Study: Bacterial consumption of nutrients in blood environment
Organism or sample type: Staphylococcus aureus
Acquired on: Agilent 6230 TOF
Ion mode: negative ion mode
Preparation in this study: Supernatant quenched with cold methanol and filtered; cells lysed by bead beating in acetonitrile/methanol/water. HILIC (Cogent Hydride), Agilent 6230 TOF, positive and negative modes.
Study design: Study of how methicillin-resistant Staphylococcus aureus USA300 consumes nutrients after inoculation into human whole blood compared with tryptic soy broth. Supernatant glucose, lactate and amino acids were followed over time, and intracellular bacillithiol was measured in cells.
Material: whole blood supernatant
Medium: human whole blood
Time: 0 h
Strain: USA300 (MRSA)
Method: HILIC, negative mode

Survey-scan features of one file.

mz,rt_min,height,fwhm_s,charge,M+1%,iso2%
265.055,1.81,1.8e5,8,1,14,-
507.241,1.81,1.6e5,32,-,-,-
493.221,1.81,1.6e5,16,-,-,-
264.996,1.81,1.4e5,16,1,10,-
654.339,1.81,1.1e5,10,-,-,-
175.980,1.81,7.7e4,8,-,-,-
774.330,1.81,6.9e4,15,1,41,-
362.973,1.81,6.5e4,16,-,-,-
508.235,1.81,4.8e4,23,-,-,-
429.162,1.81,4.8e4,8,-,-,-
191.018,1.83,2.7e6,31,1,8,2
242.050,1.83,6.7e5,8,-,-,-
195.049,1.83,6.1e5,12,1,9,-
397.110,1.83,1.6e5,8,-,-,-
640.324,1.83,1.3e5,10,1,38,-
521.244,1.83,1.0e5,22,-,-,-
182.041,1.83,8.7e4,10,-,-,-
149.008,1.83,8.6e4,24,-,-,-
267.060,1.83,6.8e4,5,-,-,-
292.078,1.83,6.8e4,6,-,-,-
668.351,1.83,4.4e4,9,-,-,-
215.033,1.85,4.0e6,18,1,7,34
426.122,1.85,1.1e5,8,-,-,-
626.308,1.85,8.0e4,12,1,43,-
569.281,1.85,7.0e4,9,-,-,-
535.248,1.85,4.9e4,26,-,-,-
229.081,1.86,3.9e5,9,1,12,-
209.029,1.86,2.4e5,26,1,9,-
293.036,1.86,2.2e5,20,-,-,-
555.272,1.86,2.1e5,14,1,32,-
341.071,1.86,1.4e5,8,1,14,-
307.032,1.86,6.9e4,6,-,-,-
327.058,1.88,5.4e5,10,-,-,-
445.158,1.88,1.9e5,6,1,23,9
425.036,1.88,6.3e4,11,-,-,-
412.110,1.88,6.2e4,11,-,-,-
283.035,1.88,5.5e4,5,-,-,-
456.106,1.88,4.7e4,8,-,-,-
290.086,1.90,6.2e4,15,-,-,-
655.260,1.90,5.8e4,21,-,-,-
1065.925,1.90,5.3e4,7,1,36,-
453.197,1.91,4.1e5,9,1,26,-
291.050,1.91,3.6e5,7,-,-,-
333.059,1.91,1.1e5,11,1,22,-
565.193,1.91,1.0e5,10,-,-,-
669.277,1.91,1.0e5,7,-,-,-
411.124,1.91,8.1e4,10,-,-,-
671.135,1.91,5.0e4,10,-,-,-
396.993,1.91,4.5e4,6,-,-,-
551.175,1.93,1.0e6,9,1,25,6
395.130,1.93,4.4e5,10,1,21,-
431.141,1.93,3.4e5,8,1,21,7
388.067,1.93,8.6e4,13,-,-,-
313.043,1.95,1.5e6,8,1,11,3
541.257,1.95,3.3e5,18,1,32,12
442.087,1.95,8.0e4,11,-,-,-
649.155,1.95,5.8e4,9,1,26,-
529.120,1.95,5.4e4,7,-,-,-
308.095,1.95,5.2e4,22,-,-,-
449.192,1.95,4.5e4,29,-,-,-
524.180,1.95,4.5e4,23,-,-,-
491.231,1.96,1.2e6,27,1,28,-
505.246,1.96,9.5e5,26,1,30,-
411.020,1.96,5.0e5,8,-,-,-
477.215,1.96,4.9e5,27,1,26,12
527.241,1.96,3.8e5,14,1,30,12
519.261,1.96,3.4e5,26,1,28,-
216.039,1.96,2.8e5,10,-,-,-
513.223,1.96,1.4e5,12,1,32,-
412.028,1.96,5.8e4,6,-,-,-
242.051,1.98,7.1e5,9,-,-,-
110.987,1.98,8.5e4,32,-,-,-
307.016,1.98,8.0e4,5,-,-,-
187.032,1.98,7.8e4,5,-,-,-
494.242,1.98,6.8e4,4,-,-,-
275.047,1.98,4.7e4,21,-,-,-
311.167,2.00,9.2e5,28,1,21,11
325.183,2.00,7.8e5,28,1,21,8
297.151,2.00,3.6e5,29,1,20,7
339.198,2.00,2.6e5,26,1,23,9
207.012,2.00,6.9e4,32,1,14,-
199.036,2.01,1.4e6,7,1,8,36
226.055,2.01,4.4e5,6,-,-,-
132.947,2.01,3.5e5,8,-,-,-
159.968,2.01,2.5e5,8,1,5,5
124.986,2.01,1.2e5,8,-,-,-
175.980,2.01,1.1e5,8,-,-,-
231.930,2.01,8.1e4,106,1,20,-
173.981,2.01,4.7e4,8,-,-,-
133.990,2.03,6.5e4,37,-,-,-
438.031,2.05,7.7e4,11,-,-,-
210.963,2.05,7.2e4,27,-,-,-
667.333,2.05,5.9e4,20,-,-,-
591.148,2.05,5.1e4,8,-,-,-
340.054,2.06,1.5e5,12,-,-,-
681.350,2.06,6.0e4,21,1,46,-
819.424,2.10,6.7e4,10,-,-,-
554.250,2.10,6.5e4,23,-,-,-
612.292,2.10,5.0e4,28,1,44,-
467.153,2.11,6.6e4,11,1,26,-
513.165,2.11,4.7e4,5,-,-,-
598.278,2.11,4.7e4,28,1,40,-
568.267,2.13,1.4e5,16,1,35,-
582.283,2.13,1.1e5,13,1,39,-
483.120,2.13,1.1e5,12,-,-,-
412.882,2.13,9.9e4,18,-,-,-
314.904,2.13,6.9e4,19,-,-,-
398.097,2.13,5.6e4,19,1,24,-
365.051,2.13,4.5e4,15,-,-,-
368.087,2.13,4.3e4,20,-,-,-
354.070,2.15,6.0e5,8,-,-,-
753.233,2.15,1.7e5,14,1,34,11
256.091,2.15,1.2e5,8,-,-,-
384.082,2.15,7.0e4,19,-,-,-
521.257,2.15,6.3e4,8,1,31,-
532.255,2.15,4.5e4,14,1,52,20
277.032,2.16,1.2e6,10,1,8,-
225.059,2.16,2.2e5,13,1,11,-
78.958,2.16,1.2e5,23,-,-,-
406.075,2.16,1.2e5,25,-,-,-
279.043,2.16,9.4e4,9,-,-,-
396.994,2.16,5.4e4,8,-,-,-
194.945,2.18,1.5e6,12,-,-,-
292.922,2.18,1.2e6,16,-,-,-
96.968,2.18,5.8e5,25,-,-,-
208.960,2.18,2.2e5,23,-,-,-
414.091,2.18,6.4e4,23,1,21,-
523.185,2.18,6.4e4,21,-,-,-
421.006,2.18,5.8e4,18,-,-,-
176.936,2.18,5.1e4,20,-,-,-
592.237,2.20,1.5e5,9,1,30,10
306.937,2.20,1.0e5,9,-,-,-
196.893,2.20,8.9e4,17,-,-,-
693.250,2.20,6.2e4,9,1,37,-
307.005,2.20,6.2e4,6,-,-,-
390.895,2.20,4.7e4,15,-,-,-
409.144,2.21,5.7e5,10,1,20,9
423.160,2.21,4.9e5,10,1,24,-
437.175,2.21,2.0e5,10,1,26,-
1065.924,2.21,9.3e4,121,1,32,-
145.922,2.21,6.8e4,126,-,-,-
396.131,2.21,4.5e4,9,-,-,-
620.273,2.26,4.5e4,26,1,40,-
417.937,2.28,6.3e4,6,-,-,-
537.061,2.30,8.8e4,20,-,-,-
221.983,2.31,2.9e5,14,-,-,-
444.975,2.33,7.6e4,13,-,-,-
346.998,2.35,5.9e4,11,-,-,-
124.006,2.36,6.8e5,12,-,-,-
249.019,2.36,4.0e5,9,1,7,11
472.012,2.36,1.3e5,9,1,13,17
597.027,2.36,5.3e4,8,1,17,23
466.122,2.38,5.4e5,10,1,18,9
499.051,2.38,4.9e4,6,-,-,-
591.137,2.40,1.2e5,9,1,23,15
381.107,2.43,7.9e4,10,1,20,8
256.087,2.45,4.7e4,8,-,-,-
439.085,2.46,1.7e5,20,-,-,-
292.068,2.46,5.4e4,11,-,-,-
217.045,2.48,8.4e4,8,-,-,-
507.258,2.48,5.3e4,10,1,30,-
493.244,2.50,6.1e4,10,1,27,-
292.922,2.53,7.8e4,9,-,-,-
132.944,2.55,4.3e5,15,-,-,-
159.969,2.55,2.0e5,13,1,5,-
124.985,2.55,1.2e5,10,-,-,-
495.301,2.55,5.7e4,11,-,-,-
472.012,2.66,1.1e5,10,1,12,15
597.027,2.66,4.9e4,9,1,17,23
346.998,2.66,4.5e4,12,-,-,-
126.003,2.66,4.3e4,13,-,-,-
124.006,2.68,7.8e5,12,-,-,-
249.019,2.68,4.6e5,10,1,8,10
499.050,2.68,7.8e4,8,1,15,22
591.137,2.71,1.3e5,11,1,23,17
271.003,2.71,4.4e4,14,-,-,-
466.123,2.75,8.2e5,12,1,19,10
613.120,2.75,4.4e4,12,1,20,18
387.113,2.78,1.1e5,14,1,16,-
377.084,2.81,5.9e5,14,1,15,40
653.284,2.81,2.1e5,14,1,34,17
439.085,2.81,1.9e5,12,1,15,-
667.299,2.81,1.7e5,14,1,36,16
404.104,2.81,9.6e4,17,1,17,-
639.272,2.81,8.3e4,14,1,35,20
681.315,2.81,6.3e4,18,1,40,20
537.062,2.83,5.6e4,11,1,15,-
124.984,2.86,1.0e5,54,-,-,-
132.947,2.91,3.9e5,81,-,-,-
234.988,2.91,5.1e4,174,-,-,-
523.253,2.95,1.1e5,13,1,34,9
983.992,2.95,6.0e4,124,-,-,-
159.970,2.96,2.1e5,83,-,-,-
391.101,3.01,1.7e5,13,1,17,36
478.291,3.03,4.6e4,12,1,28,-
418.118,3.05,4.3e4,14,1,25,-
982.989,3.06,2.7e5,126,-,-,-
225.059,3.08,4.9e4,13,-,-,-
215.031,3.11,5.4e5,14,1,8,35
242.050,3.11,1.3e5,14,1,11,4
476.276,3.11,7.2e4,11,1,30,-
175.980,3.15,1.1e5,71,-,-,-
61.988,3.18,4.5e6,95,-,-,-
195.809,3.20,1.0e5,78,-,-,-
199.803,3.20,6.3e4,74,-,-,-
210.943,3.21,9.6e4,23,-,-,-
377.084,3.28,3.3e5,16,1,16,-
197.806,3.28,1.3e5,77,-,-,-
387.113,3.28,5.3e4,16,-,-,-
153.867,3.30,1.4e5,83,1,13,68
404.104,3.30,1.2e5,15,1,19,8
523.252,3.30,9.4e4,14,1,30,10
212.925,3.33,4.9e4,35,-,-,-
523.320,3.33,4.6e4,64,-,-,-
418.118,3.46,6.2e4,16,1,19,-
391.101,3.48,1.5e5,14,1,16,37
134.944,3.53,3.0e5,83,-,-,-
495.302,3.53,1.6e5,85,1,38,43
135.893,3.53,8.9e4,79,-,-,-
182.030,3.56,6.4e4,90,-,-,-
522.321,3.58,9.5e4,73,-,-,-
136.941,3.58,8.1e4,80,-,-,-
735.453,3.63,5.2e4,59,-,-,-
539.137,3.75,9.2e4,14,1,21,38
161.967,3.81,8.7e4,104,-,-,-
119.946,3.90,4.6e4,92,-,-,-
237.952,3.91,8.7e4,55,-,-,-
239.944,3.95,7.0e4,48,-,-,-
214.921,3.98,7.8e4,38,-,-,-
194.939,4.00,7.5e4,39,-,-,-
319.917,4.05,5.1e4,37,-,-,-
196.930,4.05,4.6e4,80,-,-,-
294.898,4.08,6.5e4,42,-,-,-
816.529,4.11,4.4e4,31,1,53,-
292.915,4.15,1.2e5,33,-,-,-
487.304,4.20,7.5e4,11,1,31,38
539.138,4.21,4.4e4,14,1,25,36
214.955,4.26,5.4e4,63,-,-,-
89.024,4.34,5.0e4,89,-,-,-
194.968,4.38,4.3e4,57,-,-,-
826.558,4.39,8.7e4,33,1,52,-
126.986,4.41,6.3e4,70,-,-,-
828.571,4.46,4.3e4,36,1,45,-
212.963,4.51,7.3e5,76,1,8,-
487.304,4.51,7.6e4,11,1,31,37
119.035,4.54,1.0e5,74,-,-,-
228.983,4.54,6.2e4,615,-,-,-
144.976,4.58,5.6e5,73,-,-,-
142.980,4.58,4.1e5,102,1,8,-
802.558,4.59,1.4e5,36,1,48,-
100.967,4.59,1.0e5,70,-,-,-
792.529,4.59,4.4e4,38,1,49,48
210.968,4.61,1.1e6,73,1,8,-
98.971,4.63,1.5e5,71,-,-,-
180.971,4.64,5.2e4,51,-,-,-
272.950,4.66,1.9e5,43,-,-,-
274.944,4.66,1.2e5,67,-,-,-
93.007,4.66,8.2e4,93,1,5,-
302.066,4.66,5.0e4,13,-,-,-
380.082,4.68,9.4e4,12,1,17,-
92.007,4.73,2.4e5,96,-,-,-
140.985,4.73,4.4e4,118,-,-,-
293.047,4.78,4.6e4,28,-,-,-
114.991,4.81,6.0e4,140,-,-,-
573.318,4.83,1.8e5,43,1,38,10
197.962,4.86,1.8e5,27,-,-,-
208.953,4.86,5.0e4,25,-,-,-
146.968,4.88,3.1e5,81,1,3,-
134.864,4.88,1.7e5,34,-,-,-
286.951,4.88,5.7e4,28,-,-,-
270.954,4.93,5.7e4,32,1,16,-
136.861,4.94,6.6e4,39,-,-,-
288.945,4.96,1.4e5,36,-,-,-
352.923,4.96,6.7e4,41,1,19,79
290.941,4.98,2.8e5,46,1,14,-
370.914,4.98,9.1e4,13,1,19,38
134.884,4.99,2.4e5,13,-,-,-
136.881,4.99,8.0e4,14,-,-,-
217.008,5.01,9.3e4,12,-,-,-
292.935,5.03,1.7e5,45,-,-,-
701.190,5.04,6.5e4,12,1,29,37
711.219,5.06,5.1e4,11,1,30,11
287.049,5.08,1.5e5,10,-,-,-
195.025,5.09,9.7e4,10,-,-,-
246.021,5.09,9.0e4,10,1,11,-
132.029,5.11,2.4e6,10,1,5,1
88.040,5.11,6.4e4,10,-,-,-
265.066,5.11,5.0e4,7,-,-,-
425.179,5.13,6.2e4,10,1,36,-
301.066,5.14,1.2e5,7,1,13,-
355.135,5.19,1.4e5,14,1,21,-
328.117,5.19,1.0e5,17,-,-,-
406.135,5.19,7.4e4,10,-,-,-
214.032,5.19,5.9e4,12,-,-,-
231.022,5.19,4.7e4,10,-,-,-
439.193,5.21,1.5e5,6,-,-,-
146.044,5.23,4.8e6,7,1,6,2
209.040,5.23,5.7e5,8,-,-,-
315.082,5.23,2.9e5,6,1,16,-
293.102,5.23,2.6e5,4,-,-,-
191.018,5.23,1.3e5,15,-,-,-
245.971,5.23,1.0e5,8,1,18,18
337.063,5.23,9.7e4,7,1,16,-
102.055,5.23,9.1e4,7,-,-,-
506.098,5.23,6.5e4,6,1,22,-
182.023,5.23,6.0e4,10,-,-,-
458.219,5.23,5.3e4,8,-,-,-
528.079,5.23,4.4e4,7,-,-,-
128.034,5.23,4.3e4,8,-,-,-
260.038,5.24,4.0e5,9,-,-,-
472.237,5.24,4.9e4,6,-,-,-
292.146,5.26,1.4e5,13,-,-,-
433.229,5.26,6.7e4,4,-,-,-
378.191,5.26,5.0e4,9,-,-,-
279.095,5.26,4.6e4,6,-,-,-
259.129,5.28,9.7e5,9,1,17,5
473.215,5.28,7.6e4,9,-,-,-
364.181,5.28,7.3e4,4,-,-,-
294.126,5.28,7.2e4,4,-,-,-
525.248,5.28,6.7e4,7,1,33,43
275.088,5.28,5.9e4,6,-,-,-
552.269,5.28,5.3e4,8,-,-,-
245.113,5.29,6.0e5,6,1,13,-
132.867,5.29,2.5e5,7,-,-,-
265.130,5.29,1.5e5,7,-,-,-
366.178,5.29,1.1e5,6,-,-,-
349.172,5.29,1.1e5,5,-,-,-
136.862,5.29,1.0e5,7,-,-,-
373.125,5.29,9.4e4,5,-,-,-
267.121,5.29,8.4e4,5,-,-,-
223.084,5.29,8.0e4,6,-,-,-
237.095,5.29,7.0e4,4,-,-,-
250.102,5.29,5.7e4,6,-,-,-
523.234,5.29,4.7e4,7,-,-,-
368.171,5.29,4.7e4,7,-,-,-
255.089,5.29,4.5e4,4,-,-,-
346.154,5.29,4.5e4,6,-,-,-
323.154,5.29,4.3e4,6,-,-,-
343.148,5.31,3.6e5,6,-,-,-
400.170,5.31,3.1e5,5,-,-,-
331.112,5.31,2.8e5,6,-,-,-
134.864,5.31,2.7e5,11,-,-,-
301.100,5.31,2.5e5,5,-,-,-
345.129,5.31,1.5e5,6,-,-,-
444.196,5.31,1.0e5,8,-,-,-
317.096,5.31,9.4e4,6,-,-,-
440.201,5.31,8.6e4,6,-,-,-
497.226,5.31,8.2e4,5,-,-,-
329.132,5.31,7.5e4,5,-,-,-
442.212,5.31,4.3e4,6,-,-,-
118.050,5.33,5.6e5,5,-,-,-
229.154,5.33,5.2e5,5,1,15,-
425.271,5.33,1.9e5,4,-,-,-
459.316,5.33,9.6e4,5,-,-,-
327.137,5.33,9.4e4,5,-,-,-
216.033,5.33,8.9e4,5,-,-,-
287.085,5.33,8.1e4,6,-,-,-
306.165,5.33,8.0e4,4,-,-,-
391.216,5.33,7.5e4,3,-,-,-
403.252,5.33,6.9e4,3,-,-,-
251.104,5.33,6.4e4,7,-,-,-
490.278,5.33,6.1e4,4,-,-,-
331.199,5.33,6.0e4,4,-,-,-
409.240,5.33,5.8e4,8,-,-,-
217.118,5.34,9.2e5,5,1,12,-
231.133,5.34,6.4e5,4,1,13,-
187.108,5.34,6.3e5,6,1,11,-
383.229,5.34,4.7e5,6,1,23,6
286.176,5.34,3.8e5,5,1,19,-
201.123,5.34,3.7e5,5,1,10,-
203.102,5.34,3.1e5,5,1,10,-
560.276,5.34,3.0e5,6,1,31,-
330.201,5.34,2.4e5,4,-,-,-
104.035,5.34,2.2e5,5,-,-,-
173.092,5.34,2.0e5,5,1,10,-
459.228,5.34,1.6e5,5,-,-,-
326.206,5.34,1.5e5,6,-,-,-
219.085,5.34,1.4e5,5,-,-,-
244.129,5.34,1.1e5,7,-,-,-
215.138,5.34,1.1e5,5,1,14,-
340.222,5.34,1.0e5,4,1,23,-
318.164,5.34,9.1e4,4,-,-,-
189.088,5.34,7.9e4,6,-,-,-
556.315,5.34,6.0e4,7,1,42,-
397.242,5.34,5.6e4,6,-,-,-
258.144,5.34,5.6e4,7,-,-,-
300.190,5.34,5.5e4,5,-,-,-
145.059,5.34,4.9e4,4,-,-,-
288.157,5.34,4.8e4,3,-,-,-
352.171,5.34,4.4e4,4,-,-,-
226.043,5.36,1.4e5,6,-,-,-
186.037,5.36,1.2e5,4,-,-,-
172.021,5.36,1.1e5,4,-,-,-
254.025,5.36,9.2e4,5,-,-,-
213.123,5.36,7.2e4,5,-,-,-
323.084,5.36,7.2e4,3,-,-,-
240.008,5.36,6.1e4,5,-,-,-
353.094,5.36,5.6e4,4,-,-,-
248.039,5.38,6.9e5,6,-,-,-
134.046,5.38,4.1e5,5,1,9,-
